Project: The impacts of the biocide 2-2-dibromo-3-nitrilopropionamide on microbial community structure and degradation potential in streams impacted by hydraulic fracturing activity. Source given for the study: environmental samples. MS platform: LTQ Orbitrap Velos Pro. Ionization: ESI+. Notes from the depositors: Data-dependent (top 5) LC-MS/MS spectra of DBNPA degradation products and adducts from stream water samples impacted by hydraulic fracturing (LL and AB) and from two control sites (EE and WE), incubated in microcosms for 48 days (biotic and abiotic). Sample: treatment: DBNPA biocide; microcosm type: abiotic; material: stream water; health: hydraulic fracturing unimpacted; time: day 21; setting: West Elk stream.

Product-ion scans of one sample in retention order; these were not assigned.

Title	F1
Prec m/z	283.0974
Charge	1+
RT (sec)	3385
m/z (Th)   Rel. Int.
173.012    3
191.024    47
201.020    45
254.104    4
283.098    100
$$$$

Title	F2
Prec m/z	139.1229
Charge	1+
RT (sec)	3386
m/z (Th)   Rel. Int.
60.923     5
72.072     5
84.015     5
84.081     5
96.081     6
97.076     39
98.096     62
104.847    6
111.092    100
114.138    6
122.096    22
124.099    20
127.874    5
136.129    5
139.123    71
$$$$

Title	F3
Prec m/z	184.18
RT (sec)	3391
m/z (Th)   Rel. Int.
57.946     2
68.917     3
96.081     8
97.949     2
98.096     10
104.880    3
112.969    2
113.107    100
121.960    3
126.127    7
127.163    2
139.123    60
141.139    9
145.103    3
146.998    2
161.032    3
167.154    13
167.850    2
170.209    3
173.940    2
$$$$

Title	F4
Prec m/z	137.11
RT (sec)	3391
m/z (Th)   Rel. Int.
74.094     8
86.068     6
104.971    6
107.987    12
113.001    7
115.015    7
134.034    6
137.107    100
$$$$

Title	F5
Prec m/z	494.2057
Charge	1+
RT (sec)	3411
m/z (Th)   Rel. Int.
393.086    24
449.097    3
449.149    100
449.184    3
450.153    12
$$$$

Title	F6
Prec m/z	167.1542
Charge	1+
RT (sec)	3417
m/z (Th)   Rel. Int.
122.096    2
124.112    1
126.128    6
136.005    1
138.116    1
139.123    13
152.131    1
167.154    100
$$$$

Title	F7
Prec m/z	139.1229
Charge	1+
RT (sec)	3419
m/z (Th)   Rel. Int.
61.921     5
64.077     5
68.044     5
76.037     5
85.030     5
86.078     4
87.095     5
96.081     20
97.076     49
98.096     76
105.031    6
107.108    4
111.092    100
117.995    9
121.831    5
122.096    30
124.100    41
139.123    72
$$$$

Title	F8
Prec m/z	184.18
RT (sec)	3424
m/z (Th)   Rel. Int.
86.064     3
96.081     12
98.096     15
101.021    3
106.109    3
113.107    100
119.976    3
126.128    6
128.946    3
133.849    2
139.123    52
141.139    9
166.141    3
167.154    23
168.191    3
171.981    2
$$$$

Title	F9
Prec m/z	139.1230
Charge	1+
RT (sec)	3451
m/z (Th)   Rel. Int.
73.990     4
76.011     6
80.020     4
84.947     5
96.081     10
97.076     44
98.096     60
111.092    100
116.095    5
122.097    26
124.100    31
131.001    5
139.123    68
$$$$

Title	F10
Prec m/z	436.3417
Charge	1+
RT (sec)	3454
m/z (Th)   Rel. Int.
117.141    4
117.995    5
136.005    7
209.165    23
210.149    16
210.168    12
211.152    10
219.817    4
226.191    59
227.195    35
228.160    7
234.954    4
245.719    4
255.300    4
265.216    16
272.276    4
326.281    5
326.697    5
336.228    89
337.232    100
338.266    4
354.934    4
388.874    4
391.284    49
391.341    16
417.323    23
418.326    39
$$$$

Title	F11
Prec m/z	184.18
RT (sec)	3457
m/z (Th)   Rel. Int.
53.002     2
58.926     2
96.081     20
98.096     17
113.107    100
115.123    2
117.095    2
119.995    3
124.112    2
126.128    11
136.006    4
139.123    78
140.107    3
140.126    5
141.139    9
154.990    2
165.138    3
166.122    4
166.142    4
167.154    31
$$$$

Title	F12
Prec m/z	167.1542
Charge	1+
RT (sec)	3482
m/z (Th)   Rel. Int.
112.112    1
122.096    2
124.112    2
126.128    7
139.123    14
152.131    1
167.154    100
$$$$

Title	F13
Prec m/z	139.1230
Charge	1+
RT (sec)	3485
m/z (Th)   Rel. Int.
57.978     6
58.053     7
58.974     6
69.004     6
96.081     9
97.076     40
98.096     75
98.982     6
111.092    100
113.910    5
122.096    31
124.099    15
139.123    95
$$$$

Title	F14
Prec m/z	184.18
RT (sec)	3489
m/z (Th)   Rel. Int.
54.001     3
60.030     3
87.053     2
96.081     12
98.096     11
110.133    2
113.107    100
126.128    10
139.123    53
141.138    8
156.813    3
159.185    2
166.122    4
167.154    21
$$$$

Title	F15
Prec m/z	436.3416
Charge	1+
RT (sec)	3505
m/z (Th)   Rel. Int.
119.118    3
198.174    3
209.165    23
210.149    14
210.168    9
211.152    9
226.191    60
227.195    29
250.135    3
255.174    3
265.216    16
271.837    3
297.188    5
305.778    3
336.228    100
337.232    98
359.005    3
386.907    3
388.094    3
391.284    61
391.342    21
406.002    3
417.322    26
418.325    39
436.337    7
$$$$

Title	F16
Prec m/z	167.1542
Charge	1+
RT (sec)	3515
m/z (Th)   Rel. Int.
112.112    1
122.096    2
124.112    2
126.128    7
138.115    1
139.123    14
150.128    1
152.131    1
167.154    100
$$$$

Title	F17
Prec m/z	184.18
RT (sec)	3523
m/z (Th)   Rel. Int.
51.993     2
67.924     2
72.080     2
82.920     2
86.990     2
88.970     2
96.081     17
98.096     17
111.045    2
113.107    100
114.077    3
116.922    2
124.163    2
126.128    12
132.973    2
136.998    3
139.123    74
141.138    8
163.021    2
166.122    3
166.141    4
167.154    25
$$$$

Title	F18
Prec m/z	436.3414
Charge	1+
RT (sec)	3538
m/z (Th)   Rel. Int.
137.888    3
153.809    3
160.102    3
164.211    3
183.156    3
209.165    22
210.149    21
210.168    6
211.145    3
211.152    5
226.191    45
227.195    22
242.890    3
252.064    3
265.216    8
266.900    3
279.160    3
336.228    100
336.252    2
337.232    85
391.285    43
391.342    21
417.322    32
418.056    3
418.261    5
418.326    33
419.206    3
422.196    3
$$$$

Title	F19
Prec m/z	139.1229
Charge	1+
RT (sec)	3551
m/z (Th)   Rel. Int.
61.064     5
63.987     6
71.973     6
74.065     6
81.070     7
97.076     38
98.096     73
103.049    5
103.981    6
111.092    100
122.096    19
124.100    21
131.175    7
139.123    83
$$$$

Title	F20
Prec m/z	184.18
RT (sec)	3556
m/z (Th)   Rel. Int.
96.081     14
98.096     12
113.107    100
119.965    2
126.128    8
139.123    51
141.139    11
166.142    5
167.154    19
$$$$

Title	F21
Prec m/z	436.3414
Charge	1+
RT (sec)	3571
m/z (Th)   Rel. Int.
149.120    2
182.154    4
209.165    19
210.149    17
210.168    8
211.152    3
214.937    2
226.191    51
227.195    20
228.159    3
251.201    4
265.216    13
326.277    2
335.244    3
336.228    100
337.232    69
355.229    4
391.284    42
391.342    24
417.323    25
418.326    33
$$$$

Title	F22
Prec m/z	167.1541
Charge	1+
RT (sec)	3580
m/z (Th)   Rel. Int.
112.112    1
122.096    2
124.112    2
126.128    7
138.115    1
139.123    15
150.128    1
152.131    1
167.154    100
$$$$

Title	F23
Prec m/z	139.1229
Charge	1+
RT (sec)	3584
m/z (Th)   Rel. Int.
53.021     6
67.951     6
89.899     5
92.927     6
97.076     44
98.096     55
111.092    100
121.935    6
122.097    23
124.100    20
139.123    82
$$$$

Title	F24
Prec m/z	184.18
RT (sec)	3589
m/z (Th)   Rel. Int.
72.081     2
96.081     17
98.096     18
113.107    100
126.128    13
139.123    88
140.107    3
141.138    9
165.138    2
166.122    2
166.142    4
167.154    37
184.181    3
$$$$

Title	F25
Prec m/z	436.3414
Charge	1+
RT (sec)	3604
m/z (Th)   Rel. Int.
209.165    22
210.149    18
210.168    5
211.153    4
226.191    53
227.195    17
228.159    4
265.216    7
300.262    3
309.253    3
325.298    2
326.281    3
327.200    3
335.245    6
336.228    100
337.232    57
355.231    2
391.284    38
391.342    22
417.322    28
418.293    3
418.326    24
$$$$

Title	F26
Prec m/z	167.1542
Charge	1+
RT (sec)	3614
m/z (Th)   Rel. Int.
122.097    2
124.112    2
126.128    7
138.115    1
139.123    15
150.128    1
152.131    1
167.154    100
$$$$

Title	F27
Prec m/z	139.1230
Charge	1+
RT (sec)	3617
m/z (Th)   Rel. Int.
60.053     6
75.905     6
79.897     5
84.080     6
85.062     6
96.081     8
97.076     41
98.096     76
100.888    5
111.092    100
122.096    19
124.100    13
132.129    6
139.123    85
$$$$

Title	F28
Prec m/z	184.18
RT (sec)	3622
m/z (Th)   Rel. Int.
96.081     21
98.096     25
113.107    79
126.128    18
139.123    100
141.139    9
156.139    3
165.139    5
166.123    5
166.142    6
167.154    41
184.181    2
$$$$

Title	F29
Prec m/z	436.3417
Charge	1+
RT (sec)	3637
m/z (Th)   Rel. Int.
125.145    2
143.037    2
209.165    22
210.149    14
210.168    8
211.152    3
226.191    54
227.195    20
228.159    4
251.201    3
265.216    11
305.677    2
316.339    2
326.277    2
327.198    5
335.244    7
336.228    100
337.232    75
355.070    3
383.016    2
391.284    67
391.342    16
417.323    29
418.326    35
433.182    2
436.340    4
$$$$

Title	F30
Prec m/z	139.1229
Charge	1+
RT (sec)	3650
m/z (Th)   Rel. Int.
55.061     6
68.088     5
96.081     9
97.076     41
98.096     68
102.930    5
111.092    100
122.097    26
124.099    19
128.876    6
139.123    76
$$$$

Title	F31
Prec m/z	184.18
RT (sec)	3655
m/z (Th)   Rel. Int.
96.081     21
98.096     20
111.091    2
113.107    100
126.128    16
127.113    2
139.123    88
141.139    11
164.972    2
165.139    4
166.122    3
166.142    3
167.154    35
$$$$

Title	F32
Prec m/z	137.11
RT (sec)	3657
m/z (Th)   Rel. Int.
54.896     5
62.969     6
88.908     5
92.025     7
92.877     6
109.076    9
110.071    16
137.107    100
$$$$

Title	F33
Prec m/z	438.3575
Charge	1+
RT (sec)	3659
m/z (Th)   Rel. Int.
112.138    18
120.990    20
129.137    19
181.790    18
202.050    28
210.945    20
216.986    19
224.930    19
266.888    21
270.156    19
293.843    18
320.297    21
340.223    24
358.013    23
379.297    22
412.075    64
412.097    65
413.085    33
422.113    100
$$$$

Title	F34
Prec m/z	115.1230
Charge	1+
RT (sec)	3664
m/z (Th)   Rel. Int.
61.911     2
67.962     2
72.081     59
76.891     3
82.018     2
85.076     6
86.084     34
87.092     13
98.096     100
$$$$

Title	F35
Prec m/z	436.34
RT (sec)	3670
m/z (Th)   Rel. Int.
209.165    19
210.149    13
210.168    7
211.152    3
226.191    49
227.195    17
228.159    3
251.201    4
265.216    10
289.236    3
327.198    3
335.244    5
336.228    100
337.232    60
349.238    2
355.013    2
391.284    71
391.343    8
417.322    31
418.326    24
430.785    3
436.337    3
$$$$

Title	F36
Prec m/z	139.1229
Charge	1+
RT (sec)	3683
m/z (Th)   Rel. Int.
55.994     5
63.922     7
64.065     7
67.900     5
81.093     7
90.923     5
96.081     9
97.076     42
98.096     74
106.866    5
111.092    100
120.842    5
122.097    28
124.100    22
139.123    95
$$$$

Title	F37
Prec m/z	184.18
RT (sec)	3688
m/z (Th)   Rel. Int.
58.959     2
62.088     2
73.934     2
77.009     2
77.875     2
96.081     21
97.080     2
98.096     21
100.112    3
113.107    100
115.123    4
126.128    11
139.123    83
141.139    12
161.955    2
164.112    2
166.123    4
166.142    8
166.802    2
167.154    43
179.106    2
$$$$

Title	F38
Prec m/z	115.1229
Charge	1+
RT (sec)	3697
m/z (Th)   Rel. Int.
70.065     2
72.081     57
73.084     3
81.974     2
85.076     3
86.084     31
87.092     13
98.096     100
$$$$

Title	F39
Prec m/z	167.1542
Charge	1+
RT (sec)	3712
m/z (Th)   Rel. Int.
112.112    1
122.096    1
124.112    2
126.128    8
138.115    1
139.123    15
152.131    1
167.154    100
$$$$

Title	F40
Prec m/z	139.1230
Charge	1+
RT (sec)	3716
m/z (Th)   Rel. Int.
54.054     4
58.992     5
79.112     5
86.934     5
94.922     5
96.081     8
97.076     47
98.096     63
111.092    100
122.096    26
124.099    17
136.056    5
139.123    88
$$$$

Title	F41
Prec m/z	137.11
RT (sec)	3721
m/z (Th)   Rel. Int.
59.051     5
66.883     6
77.937     6
83.118     5
94.983     5
109.076    18
110.071    20
120.055    7
137.107    100
$$$$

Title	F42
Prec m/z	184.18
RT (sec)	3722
m/z (Th)   Rel. Int.
85.074     3
96.081     21
98.096     24
105.034    4
112.095    6
113.107    100
115.123    5
121.031    3
122.857    4
126.128    18
139.123    96
141.139    13
153.862    4
157.066    4
162.864    3
166.123    4
167.154    52
184.182    3
$$$$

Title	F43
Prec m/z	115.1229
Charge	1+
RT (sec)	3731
m/z (Th)   Rel. Int.
53.932     2
53.970     2
56.007     2
66.083     2
72.081     46
72.892     2
73.084     5
80.088     3
85.076     5
86.084     45
87.092     17
88.009     2
98.096     100
$$$$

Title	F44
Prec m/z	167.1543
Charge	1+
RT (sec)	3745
m/z (Th)   Rel. Int.
112.112    1
122.096    2
124.112    1
126.128    7
136.005    1
138.115    1
139.123    15
152.131    1
167.154    100
$$$$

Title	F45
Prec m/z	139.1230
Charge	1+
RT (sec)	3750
m/z (Th)   Rel. Int.
62.974     6
65.052     6
68.976     6
70.984     6
85.029     7
87.942     6
96.066     7
97.076     35
98.096     84
111.092    100
114.924    6
122.097    27
124.100    20
128.069    5
139.123    77
$$$$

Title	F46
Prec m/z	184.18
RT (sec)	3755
m/z (Th)   Rel. Int.
55.989     4
61.957     4
69.082     4
92.022     4
96.081     17
98.096     20
113.107    79
117.995    8
126.128    19
136.005    7
138.964    5
139.123    100
140.108    6
141.139    18
167.154    67
181.230    5
$$$$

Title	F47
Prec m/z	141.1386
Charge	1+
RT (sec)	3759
m/z (Th)   Rel. Int.
70.065     10
72.081     3
96.081     43
97.076     23
98.096     40
100.112    11
111.092    13
112.100    98
113.107    4
124.112    100
141.139    12
$$$$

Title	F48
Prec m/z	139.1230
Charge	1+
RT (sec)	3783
m/z (Th)   Rel. Int.
57.078     6
89.105     7
97.076     34
98.096     76
103.078    6
104.938    8
108.036    6
110.082    7
111.092    100
117.995    11
122.096    26
124.100    25
136.005    19
139.123    85
$$$$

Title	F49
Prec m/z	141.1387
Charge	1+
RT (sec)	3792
m/z (Th)   Rel. Int.
70.065     11
72.081     2
84.081     2
96.081     34
97.076     25
98.096     36
100.112    12
111.092    14
112.100    100
113.107    5
124.112    78
141.139    13
$$$$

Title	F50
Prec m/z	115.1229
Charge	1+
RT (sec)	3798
m/z (Th)   Rel. Int.
72.081     24
73.084     3
85.076     12
86.084     100
87.092     42
98.096     93
100.138    2
$$$$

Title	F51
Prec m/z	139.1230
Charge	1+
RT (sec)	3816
m/z (Th)   Rel. Int.
51.951     4
53.955     5
56.994     5
69.015     6
79.960     6
96.081     12
97.076     25
98.096     56
102.856    6
109.985    10
111.092    100
122.096    29
124.100    24
136.005    6
137.103    6
139.123    78
$$$$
